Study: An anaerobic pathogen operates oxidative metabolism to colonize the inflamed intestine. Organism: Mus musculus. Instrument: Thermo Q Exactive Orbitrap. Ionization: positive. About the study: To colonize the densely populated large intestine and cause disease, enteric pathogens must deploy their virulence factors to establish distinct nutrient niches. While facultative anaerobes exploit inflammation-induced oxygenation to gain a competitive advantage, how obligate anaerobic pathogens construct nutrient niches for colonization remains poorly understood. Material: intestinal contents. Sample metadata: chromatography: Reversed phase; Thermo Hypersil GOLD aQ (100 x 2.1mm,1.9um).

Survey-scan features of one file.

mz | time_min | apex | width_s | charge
455.214 | 6.10 | 1.0e6 | 3 | 1
392.182 | 6.11 | 1.1e6 | 3 | 1
388.103 | 6.11 | 8.8e5 | 3 | 1
118.086 | 6.12 | 1.6e6 | 1 | -
263.143 | 6.14 | 1.5e6 | 3 | 1
118.086 | 6.16 | 1.8e6 | 3 | -
349.151 | 6.17 | 8.7e5 | 3 | -
172.097 | 6.17 | 7.6e5 | 3 | 1
483.245 | 6.19 | 1.1e6 | 5 | 1
118.086 | 6.19 | 1.7e6 | 2 | -
252.123 | 6.19 | 1.5e6 | 3 | 1
569.927 | 6.21 | 2.5e6 | 2 | 3
458.265 | 6.21 | 1.0e6 | 3 | 1
118.086 | 6.22 | 1.7e6 | 1 | -
302.208 | 6.23 | 1.7e6 | 3 | 1
318.203 | 6.23 | 7.7e5 | 3 | 1
288.192 | 6.23 | 9.3e5 | 3 | 1
118.086 | 6.24 | 1.7e6 | 1 | -
572.312 | 6.26 | 8.5e5 | 3 | 2
118.086 | 6.27 | 1.6e6 | 2 | -
265.155 | 6.27 | 4.9e6 | 3 | 1
393.152 | 6.28 | 2.1e6 | 3 | 1
232.118 | 6.28 | 8.9e5 | 3 | 1
359.229 | 6.30 | 2.0e6 | 3 | 1
118.086 | 6.30 | 1.6e6 | 2 | -
542.317 | 6.32 | 9.4e5 | 2 | 2
474.260 | 6.33 | 2.3e6 | 3 | 1
189.149 | 6.33 | 8.8e5 | 2 | 1
373.245 | 6.35 | 1.4e6 | 3 | 1
671.360 | 6.36 | 2.6e6 | 3 | 2
245.186 | 6.37 | 3.8e6 | 3 | 1
301.187 | 6.37 | 7.7e5 | 3 | 2
118.086 | 6.37 | 1.7e6 | 6 | -
418.706 | 6.39 | 2.2e6 | 3 | 2
511.763 | 6.40 | 1.2e6 | 3 | 2
265.144 | 6.40 | 8.0e5 | 3 | 1
231.113 | 6.43 | 1.2e6 | 3 | 1
118.086 | 6.44 | 1.7e6 | 4 | -
345.213 | 6.44 | 7.9e5 | 3 | 1
253.658 | 6.44 | 8.1e5 | 2 | 2
493.281 | 6.46 | 1.8e6 | 3 | 1
309.695 | 6.47 | 1.3e6 | 2 | 2
244.154 | 6.48 | 1.2e6 | 3 | 1
227.128 | 6.48 | 3.3e6 | 3 | 1
324.111 | 6.48 | 1.3e6 | 3 | 1
302.207 | 6.48 | 1.1e6 | 3 | 1
288.174 | 6.49 | 1.3e6 | 3 | 2
575.340 | 6.49 | 1.3e6 | 3 | 1
330.208 | 6.50 | 9.4e5 | 2 | 2
345.213 | 6.51 | 1.0e6 | 3 | 1
318.202 | 6.51 | 1.4e6 | 4 | 1
288.192 | 6.51 | 1.2e6 | 3 | 1
327.170 | 6.51 | 1.0e6 | 3 | 1
451.253 | 6.51 | 9.0e5 | 2 | 2
434.256 | 6.52 | 1.0e6 | 2 | 2
253.658 | 6.53 | 5.3e6 | 3 | 2
506.309 | 6.54 | 3.0e6 | 3 | 1
332.218 | 6.54 | 1.0e6 | 3 | -
319.202 | 6.54 | 9.9e5 | 3 | 1
346.197 | 6.54 | 8.3e5 | 3 | 1
474.251 | 6.54 | 3.1e6 | 2 | 2
360.213 | 6.54 | 2.0e6 | 3 | 1
83.061 | 6.54 | 8.0e5 | 6 | -
118.086 | 6.56 | 1.7e6 | 6 | -
363.729 | 6.56 | 1.0e6 | 4 | 2
499.328 | 6.58 | 1.9e6 | 3 | 1
266.175 | 6.59 | 9.7e5 | 3 | 1
377.146 | 6.60 | 1.2e6 | 3 | 1
229.097 | 6.60 | 4.2e6 | 3 | 1
245.186 | 6.61 | 8.2e6 | 3 | 1
211.133 | 6.61 | 1.1e6 | 3 | 1
193.122 | 6.61 | 8.7e5 | 3 | 1
118.086 | 6.62 | 1.8e6 | 3 | -
643.377 | 6.62 | 1.2e6 | 3 | 1
515.319 | 6.63 | 3.1e6 | 3 | 1
118.086 | 6.63 | 1.7e6 | 1 | -
537.301 | 6.63 | 7.6e5 | 2 | 1
378.707 | 6.64 | 1.8e6 | 5 | 2
346.176 | 6.65 | 1.2e6 | 3 | 1
252.159 | 6.65 | 8.0e5 | 3 | 1
288.192 | 6.66 | 1.1e6 | 3 | 1
510.583 | 6.67 | 1.5e6 | 2 | 3
765.371 | 6.67 | 9.1e5 | 2 | 2
271.173 | 6.68 | 5.9e6 | 3 | 2
302.207 | 6.68 | 2.3e6 | 3 | 1
672.859 | 6.68 | 7.8e5 | 3 | 2
83.061 | 6.69 | 8.1e5 | 8 | -
283.108 | 6.71 | 2.9e6 | 3 | 1
118.086 | 6.71 | 1.8e6 | 5 | -
288.181 | 6.71 | 9.2e5 | 4 | 2
365.174 | 6.72 | 5.3e6 | 3 | 1
493.209 | 6.73 | 7.7e6 | 3 | 1
229.098 | 6.73 | 2.5e6 | 3 | 1
235.111 | 6.73 | 1.6e6 | 3 | 1
83.061 | 6.73 | 7.6e5 | 5 | 1
515.191 | 6.73 | 6.8e6 | 3 | 1
387.156 | 6.73 | 2.3e6 | 3 | -
269.090 | 6.73 | 2.1e6 | 4 | -
292.166 | 6.73 | 1.2e6 | 4 | -
118.086 | 6.74 | 1.9e6 | 2 | -
